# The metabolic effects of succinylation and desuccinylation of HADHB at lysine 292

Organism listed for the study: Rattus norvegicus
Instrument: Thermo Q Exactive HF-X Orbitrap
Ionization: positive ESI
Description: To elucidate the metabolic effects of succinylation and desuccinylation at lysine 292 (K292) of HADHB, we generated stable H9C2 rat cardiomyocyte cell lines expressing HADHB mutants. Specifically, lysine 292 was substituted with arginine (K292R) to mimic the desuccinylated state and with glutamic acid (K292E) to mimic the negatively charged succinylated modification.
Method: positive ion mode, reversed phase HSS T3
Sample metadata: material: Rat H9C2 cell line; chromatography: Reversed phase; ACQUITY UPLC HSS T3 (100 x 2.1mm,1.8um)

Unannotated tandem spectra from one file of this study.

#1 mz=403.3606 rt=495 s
57.0705 [2]
85.0291 [100]
147.1208 [3]
341.2673 [3]
403.3617 [12]

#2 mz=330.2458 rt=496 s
55.0549 [35]
69.0705 [64]
76.0222 [40]
81.0706 [53]
83.0860 [55]
87.0266 [54]
95.0860 [54]
226.2544 [100]
284.2422 [55]
330.2444 [72]

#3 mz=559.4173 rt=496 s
139.8467 [1]
139.8609 [1]
559.4120 [100]

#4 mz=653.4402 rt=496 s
91.0549 [4]
119.0862 [100]
120.0888 [4]
184.0725 [3]

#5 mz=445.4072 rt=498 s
57.0705 [2]
73.0477 [3]
85.0291 [100]
91.0582 [4]
95.0857 [3]
157.1017 [4]
341.2657 [9]
359.0289 [2]
363.3066 [4]
445.4080 [5]

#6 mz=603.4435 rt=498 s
67.0472 [3]
67.0514 [2]
150.8531 [1]
150.8690 [1]
301.0328 [1]
603.4398 [100]

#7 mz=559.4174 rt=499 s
139.8467 [1]
139.8609 [1]
559.4120 [100]

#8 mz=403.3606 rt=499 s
85.0290 [100]
147.1207 [3]
341.2664 [3]
403.3610 [12]

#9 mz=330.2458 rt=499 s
55.0549 [32]
69.0705 [63]
76.0221 [35]
81.0706 [54]
83.0860 [49]
87.0266 [54]
95.0859 [54]
226.2543 [100]
284.2420 [55]
330.2444 [65]

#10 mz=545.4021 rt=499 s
57.0705 [1]
71.0860 [1]
86.0970 [1]
89.0598 [2]
95.0858 [1]
104.1081 [2]
119.0848 [1]
184.0731 [1]
301.0273 [1]
545.4056 [100]

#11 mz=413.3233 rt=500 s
413.3255 [100]
413.4519 [1]

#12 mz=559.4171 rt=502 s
139.8467 [1]
139.8609 [1]
256.2639 [1]
559.4120 [100]

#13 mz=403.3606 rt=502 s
85.0290 [100]
147.1208 [3]
341.2664 [3]
403.3614 [12]

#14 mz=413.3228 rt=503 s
57.0705 [2]
69.0704 [2]
71.0860 [2]
81.0704 [1]
84.0817 [2]
89.0598 [2]
95.0858 [1]
104.1064 [1]
114.0548 [1]
413.3256 [100]

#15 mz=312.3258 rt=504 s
57.0704 [11]
69.0704 [3]
71.0858 [5]
85.1014 [3]
88.0764 [6]
102.0914 [3]
256.2636 [17]
270.2812 [6]
271.2793 [4]
312.3249 [100]

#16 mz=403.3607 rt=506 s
85.0290 [100]
147.1208 [3]
341.2662 [3]
403.3612 [12]

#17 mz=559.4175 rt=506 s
139.8467 [1]
139.8609 [1]
256.2637 [2]
559.4120 [100]

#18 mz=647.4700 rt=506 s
57.0705 [1]
71.9384 [3]
71.9436 [2]
161.8593 [1]
161.8770 [1]
184.0731 [1]
647.4670 [100]

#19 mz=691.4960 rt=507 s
57.0705 [1]
59.0496 [1]
71.0860 [1]
76.9425 [1]
89.0598 [1]
95.0858 [1]
172.8669 [1]
172.8840 [1]
184.0719 [2]
691.4903 [100]

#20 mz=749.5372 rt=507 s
59.0496 [1]
71.0860 [1]
184.0721 [1]
405.2429 [1]
749.5433 [100]

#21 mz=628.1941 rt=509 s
73.0475 [100]
91.0579 [56]
149.0453 [12]
223.0619 [34]
225.0420 [51]
281.0527 [15]
285.0091 [77]
299.0621 [50]
355.0692 [53]
359.0308 [21]

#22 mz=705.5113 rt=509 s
184.0731 [1]
301.0328 [1]
705.5198 [100]

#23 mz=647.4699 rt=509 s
71.9383 [3]
71.9436 [2]
72.0498 [1]
161.8593 [1]
161.8748 [1]
184.0731 [1]
647.4670 [100]

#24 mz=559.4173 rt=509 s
139.8467 [1]
139.8609 [1]
256.2647 [2]
347.1402 [1]
403.2047 [1]
559.4120 [100]

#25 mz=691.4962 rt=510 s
57.0705 [1]
59.0496 [1]
71.0860 [1]
73.0468 [1]
76.9425 [1]
89.0598 [1]
172.8669 [1]
184.0727 [2]
301.0273 [1]
691.4903 [100]

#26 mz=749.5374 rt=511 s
57.0705 [1]
71.0860 [1]
184.0736 [1]
405.2462 [1]
749.5435 [100]

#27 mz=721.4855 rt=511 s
57.0705 [1]
59.0608 [1]
67.0549 [1]
71.0860 [1]
89.0598 [1]
104.1076 [2]
128.9036 [1]
184.0731 [2]
546.2820 [1]
721.4775 [100]

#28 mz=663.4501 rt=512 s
57.0704 [38]
327.0759 [76]
328.0812 [16]
383.1406 [66]
384.1410 [20]
439.2033 [79]
440.2029 [32]
495.2713 [100]
496.2665 [48]
551.3279 [19]

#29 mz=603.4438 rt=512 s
67.0472 [3]
67.0514 [2]
150.8531 [1]
150.8690 [1]
603.4398 [100]

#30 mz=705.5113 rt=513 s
184.0731 [1]
301.0385 [1]
705.5198 [100]

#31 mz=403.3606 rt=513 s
85.0290 [100]
147.1206 [3]
341.2660 [2]
403.3607 [11]

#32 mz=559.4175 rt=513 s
139.8467 [1]
139.8609 [1]
256.2643 [1]
559.4120 [100]

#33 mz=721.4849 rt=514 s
57.0705 [2]
60.0560 [2]
67.0549 [1]
69.0704 [2]
71.0860 [2]
86.0970 [2]
104.1076 [3]
184.0731 [4]
301.0497 [1]
721.4775 [100]

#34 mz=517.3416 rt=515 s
57.0704 [41]
251.0469 [19]
275.0808 [65]
331.1478 [98]
363.1714 [14]
387.2089 [100]
388.2100 [12]
405.2204 [18]
443.2670 [23]
461.2766 [12]

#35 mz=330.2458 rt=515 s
57.0705 [34]
69.0704 [61]
76.0220 [37]
81.0705 [54]
83.0859 [46]
87.0264 [52]
95.0859 [55]
226.2542 [100]
284.2418 [46]
330.2437 [64]

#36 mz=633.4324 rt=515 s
57.0705 [82]
59.0496 [67]
71.0860 [88]
89.0598 [100]
95.0858 [53]
137.1592 [37]
184.0731 [68]
264.2684 [83]
301.0161 [37]
301.0497 [69]

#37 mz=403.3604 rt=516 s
57.0704 [2]
85.0291 [100]
147.1210 [3]
341.2665 [3]
403.3618 [12]

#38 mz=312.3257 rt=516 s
57.0704 [8]
60.0815 [1]
69.0707 [1]
70.0656 [1]
71.0499 [4]
71.0859 [4]
85.1013 [2]
88.0763 [38]
256.2637 [3]
312.3245 [100]

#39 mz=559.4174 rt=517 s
139.8467 [1]
139.8609 [1]
256.2637 [1]
559.4120 [100]

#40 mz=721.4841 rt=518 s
59.0608 [38]
67.0549 [37]
81.0704 [41]
104.1076 [100]
119.1434 [38]
161.8637 [38]
177.9106 [38]
184.0732 [81]
301.0385 [56]
446.3480 [43]

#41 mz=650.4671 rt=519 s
67.0543 [5]
71.0860 [5]
86.0970 [13]
124.9994 [7]
184.0732 [61]
264.2684 [6]
279.1568 [48]
297.1693 [17]
353.1541 [100]
354.1604 [10]

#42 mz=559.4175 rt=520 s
139.8467 [1]
139.8609 [1]
256.2642 [1]
559.4120 [100]

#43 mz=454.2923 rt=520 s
171.0057 [9]
189.0151 [15]
301.1395 [42]
302.1460 [4]
413.2627 [100]
414.2653 [15]

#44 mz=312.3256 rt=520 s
57.0705 [8]
69.0705 [2]
71.0501 [2]
71.0860 [4]
85.1015 [2]
88.0765 [18]
102.0915 [1]
116.1076 [2]
256.2636 [3]
312.3249 [100]

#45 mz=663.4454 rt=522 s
57.0705 [28]
184.0731 [17]
327.0781 [57]
383.1426 [58]
384.1438 [7]
439.2061 [70]
440.2087 [10]
495.2633 [100]
496.2713 [15]
551.3318 [20]

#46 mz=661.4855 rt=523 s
57.0705 [1]
71.0860 [1]
184.0733 [1]
270.3144 [2]
301.0216 [1]
661.4858 [100]

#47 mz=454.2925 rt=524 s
171.0058 [9]
189.0151 [16]
301.1393 [45]
302.1456 [3]
413.2623 [100]
414.2650 [13]

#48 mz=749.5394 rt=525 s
86.0971 [1]
104.9924 [20]
184.0728 [2]
186.9946 [3]
225.0354 [1]
286.9922 [1]
329.2411 [9]
330.2430 [1]
487.2223 [1]
749.5435 [100]

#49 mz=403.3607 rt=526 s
85.0290 [100]
147.1205 [3]
341.2651 [3]
403.3604 [11]

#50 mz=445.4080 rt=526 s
57.0705 [3]
70.0656 [2]
73.0476 [3]
81.0705 [3]
85.0290 [100]
91.0584 [4]
95.0859 [3]
104.9922 [2]
341.2728 [7]
445.4080 [7]

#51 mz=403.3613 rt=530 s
85.0291 [100]
147.1207 [3]
341.2658 [3]
403.3617 [12]

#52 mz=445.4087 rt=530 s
57.0705 [3]
73.0475 [9]
84.0816 [4]
85.0290 [100]
91.0580 [9]
136.0618 [5]
149.0456 [3]
341.2697 [6]
359.0313 [4]
445.4081 [5]

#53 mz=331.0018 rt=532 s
57.0705 [3]
98.9840 [100]
136.0625 [4]
224.8979 [6]
242.9107 [4]
256.0029 [3]
266.9079 [12]
284.9172 [5]
307.9206 [3]
308.9211 [4]

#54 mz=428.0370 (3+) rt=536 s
97.0292 [4]
136.0621 [100]
149.0456 [4]
167.0545 [4]
203.1271 [5]
348.0707 [6]
359.0251 [11]

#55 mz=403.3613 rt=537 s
85.0290 [100]
147.1208 [3]
341.2655 [3]
403.3610 [12]

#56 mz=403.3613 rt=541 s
85.0290 [100]
147.1208 [3]
341.2663 [3]
403.3614 [12]

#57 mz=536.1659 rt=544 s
73.0474 [34]
91.0579 [33]
149.0453 [37]
167.0542 [42]
225.0417 [12]
281.0486 [23]
283.0318 [16]
299.0627 [100]
300.0645 [12]
344.9769 [26]

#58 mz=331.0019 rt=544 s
98.9841 [100]
176.9892 [4]
222.8985 [4]
224.8972 [5]
242.9071 [4]
265.9119 [5]
266.9095 [11]
284.9167 [5]
307.9210 [8]
308.9212 [4]

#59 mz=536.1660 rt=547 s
73.0475 [33]
91.0580 [29]
149.0456 [36]
167.0546 [47]
225.0430 [10]
281.0497 [22]
283.0319 [15]
299.0634 [100]
300.0600 [10]
344.9774 [29]

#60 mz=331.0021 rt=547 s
98.9841 [100]
176.9887 [3]
222.8980 [4]
224.8975 [4]
242.9104 [3]
265.9120 [4]
266.9092 [9]
284.9171 [4]
307.9209 [6]
308.9198 [3]

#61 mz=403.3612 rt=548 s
85.0291 [100]
112.0510 [2]
136.0620 [2]
147.1208 [3]
341.2668 [2]
403.3615 [13]

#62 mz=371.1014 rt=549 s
91.0582 [13]
222.8983 [28]
229.8964 [28]
240.9075 [10]
264.9106 [46]
282.9194 [10]
285.0102 [10]
288.9082 [32]
306.9209 [100]
329.9353 [11]

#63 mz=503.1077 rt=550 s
73.0476 [56]
91.0581 [65]
149.0458 [63]
167.0547 [85]
239.0957 [14]
281.0486 [23]
283.0328 [18]
299.0636 [100]
300.0602 [15]
344.9781 [49]

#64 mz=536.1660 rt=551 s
73.0476 [30]
91.0580 [31]
149.0456 [34]
167.0547 [45]
225.0419 [10]
281.0493 [26]
283.0320 [12]
299.0634 [100]
300.0601 [12]
344.9774 [30]

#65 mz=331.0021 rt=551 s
98.9851 [100]
222.8974 [4]
224.9008 [4]
230.8980 [3]
242.9104 [4]
265.9124 [4]
266.9088 [9]
284.9166 [4]
307.9205 [7]
308.9203 [4]

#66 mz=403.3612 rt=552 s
57.0705 [2]
85.0290 [100]
112.0507 [4]
136.0621 [4]
147.1208 [3]
341.2723 [3]
361.8460 [2]
403.3597 [14]

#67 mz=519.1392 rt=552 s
73.0475 [47]
91.0580 [53]
149.0457 [42]
167.0547 [54]
225.0431 [13]
281.0482 [21]
283.0316 [21]
299.0632 [100]
300.0621 [13]
344.9770 [37]

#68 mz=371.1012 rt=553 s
73.0474 [16]
91.0578 [20]
222.8976 [29]
229.8958 [27]
240.9071 [11]
264.9099 [51]
282.9191 [10]
285.0101 [14]
288.9073 [32]
306.9203 [100]

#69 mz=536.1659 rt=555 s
73.0475 [33]
91.0580 [36]
149.0455 [36]
167.0545 [50]
225.0428 [11]
281.0482 [27]
283.0317 [12]
299.0630 [100]
300.0599 [11]
344.9770 [30]

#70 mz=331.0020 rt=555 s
98.9841 [100]
176.9903 [3]
222.8981 [4]
224.9003 [3]
264.9100 [3]
265.9125 [3]
266.9084 [8]
284.9177 [3]
307.9208 [6]
308.9206 [3]

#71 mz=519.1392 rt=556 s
73.0476 [50]
91.0580 [53]
149.0455 [46]
167.0546 [56]
225.0425 [13]
281.0485 [24]
283.0318 [24]
299.0635 [100]
300.0591 [11]
344.9766 [36]

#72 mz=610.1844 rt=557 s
73.0476 [95]
91.0580 [100]
149.0455 [24]
167.0546 [31]
221.0839 [20]
239.0959 [33]
285.0103 [81]
299.0638 [45]
355.0710 [48]
418.9939 [17]

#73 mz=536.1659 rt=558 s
73.0475 [38]
91.0579 [33]
149.0456 [38]
167.0545 [50]
225.0432 [11]
281.0490 [24]
283.0324 [15]
299.0631 [100]
300.0604 [16]
344.9771 [33]

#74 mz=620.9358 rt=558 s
97.0282 [11]
135.0541 [2]
136.0623 [100]
164.0568 [6]
330.8454 [8]
407.8510 [3]

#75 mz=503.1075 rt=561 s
73.0476 [46]
91.0581 [53]
149.0439 [52]
167.0547 [73]
239.0957 [10]
281.0494 [17]
283.0317 [14]
299.0637 [100]
300.0599 [14]
344.9773 [42]

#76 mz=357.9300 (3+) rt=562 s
91.0579 [69]
97.0292 [19]
136.0623 [65]
229.8963 [32]
232.8853 [59]
250.8936 [56]
274.8951 [100]
287.0089 [43]
316.9077 [18]
402.7825 [27]

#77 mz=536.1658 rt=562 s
73.0476 [32]
91.0580 [32]
149.0457 [33]
167.0548 [48]
225.0427 [12]
281.0493 [23]
283.0313 [11]
299.0636 [100]
300.0602 [13]
344.9776 [32]

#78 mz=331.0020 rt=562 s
98.9840 [100]
100.9890 [2]
176.9890 [3]
224.8976 [2]
266.9087 [4]
284.9151 [2]
307.9209 [3]

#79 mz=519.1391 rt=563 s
73.0476 [41]
91.0580 [52]
149.0457 [42]
167.0546 [54]
225.0428 [16]
281.0495 [23]
283.0319 [21]
299.0636 [100]
300.0593 [9]
344.9777 [37]

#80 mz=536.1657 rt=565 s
73.0476 [29]
91.0581 [31]
149.0458 [31]
167.0547 [43]
225.0426 [13]
281.0490 [24]
283.0319 [14]
299.0634 [100]
300.0592 [11]
344.9778 [27]

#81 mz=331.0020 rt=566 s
98.9841 [100]
176.9898 [3]
266.9097 [3]
307.9211 [3]

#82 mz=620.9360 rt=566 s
97.0282 [9]
136.0624 [100]
164.0567 [6]
330.8449 [8]
366.9160 [2]
407.8510 [3]
446.8850 [2]

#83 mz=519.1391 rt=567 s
73.0476 [52]
91.0581 [60]
149.0457 [41]
167.0546 [58]
225.0435 [12]
281.0492 [22]
283.0321 [21]
299.0633 [100]
300.0594 [13]
344.9778 [37]

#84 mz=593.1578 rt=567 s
73.0474 [57]
91.0579 [52]
136.0622 [100]
137.0663 [36]
167.0545 [8]
239.0957 [9]
268.9792 [9]
285.0100 [44]
299.0634 [15]
301.0441 [9]

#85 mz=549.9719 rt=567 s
97.0288 [10]
136.0619 [100]
316.9380 [3]
318.8974 [2]
378.8961 [6]

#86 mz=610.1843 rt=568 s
73.0474 [91]
91.0577 [100]
149.0452 [28]
167.0564 [30]
221.0838 [18]
239.0953 [36]
285.0096 [80]
299.0623 [44]
355.0701 [48]
418.9937 [16]

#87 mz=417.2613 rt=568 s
73.0476 [80]
91.0579 [98]
136.0622 [42]
149.0905 [16]
256.9391 [81]
301.0273 [20]
318.8974 [53]
336.9086 [49]
346.9733 [100]
417.2596 [59]

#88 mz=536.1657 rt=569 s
73.0474 [31]
91.0578 [31]
149.0453 [34]
167.0564 [42]
239.0944 [9]
281.0530 [21]
283.0312 [12]
299.0626 [100]
300.0597 [12]
344.9766 [28]

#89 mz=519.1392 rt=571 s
73.0473 [52]
91.0577 [54]
149.0454 [43]
167.0564 [56]
225.0415 [15]
281.0543 [19]
283.0312 [23]
299.0626 [100]
300.0645 [13]
344.9759 [36]

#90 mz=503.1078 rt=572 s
73.0475 [47]
91.0578 [59]
149.0453 [54]
167.0543 [70]
239.0957 [11]
281.0528 [19]
283.0304 [17]
299.0630 [100]
300.0635 [12]
344.9769 [42]

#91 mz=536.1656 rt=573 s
73.0474 [31]
91.0579 [33]
149.0454 [35]
167.0543 [47]
225.0423 [11]
281.0485 [23]
283.0317 [14]
299.0631 [100]
300.0591 [13]
344.9771 [31]

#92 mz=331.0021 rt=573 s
98.9840 [100]
100.9890 [3]
176.9895 [3]
266.9092 [3]

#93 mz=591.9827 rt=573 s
73.0475 [2]
97.0289 [11]
136.0619 [100]
316.9380 [3]
378.8963 [8]
451.9992 [3]

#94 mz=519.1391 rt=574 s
73.0474 [48]
91.0577 [48]
149.0452 [43]
167.0565 [51]
225.0421 [14]
281.0487 [23]
283.0315 [25]
299.0625 [100]
300.0641 [13]
344.9769 [34]

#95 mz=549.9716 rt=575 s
68.9270 [2]
97.0297 [11]
118.0784 [3]
136.0622 [100]
137.0661 [3]
301.0329 [3]
316.9380 [5]
378.8961 [6]
420.2400 [3]
451.9992 [4]

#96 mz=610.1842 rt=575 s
73.0475 [88]
91.0580 [100]
149.0458 [21]
167.0546 [29]
221.0839 [18]
239.0960 [32]
285.0105 [77]
299.0634 [40]
355.0708 [46]
418.9953 [17]

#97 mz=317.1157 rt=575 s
132.9576 [27]
136.9405 [20]
151.0383 [14]
232.8815 [66]
250.8938 [100]
252.9593 [52]
256.2643 [18]
274.8946 [42]
275.9010 [15]
276.9568 [16]

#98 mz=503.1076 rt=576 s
73.0476 [60]
91.0580 [68]
149.0458 [56]
167.0547 [79]
239.0957 [11]
281.0494 [27]
283.0330 [24]
299.0635 [100]
300.0610 [15]
344.9777 [47]

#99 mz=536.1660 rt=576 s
73.0476 [36]
91.0581 [33]
149.0458 [33]
167.0547 [46]
225.0430 [11]
281.0493 [22]
283.0325 [13]
299.0636 [100]
300.0604 [13]
344.9778 [27]

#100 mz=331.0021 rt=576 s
98.9841 [100]
100.9886 [2]
176.9885 [3]
266.9090 [2]
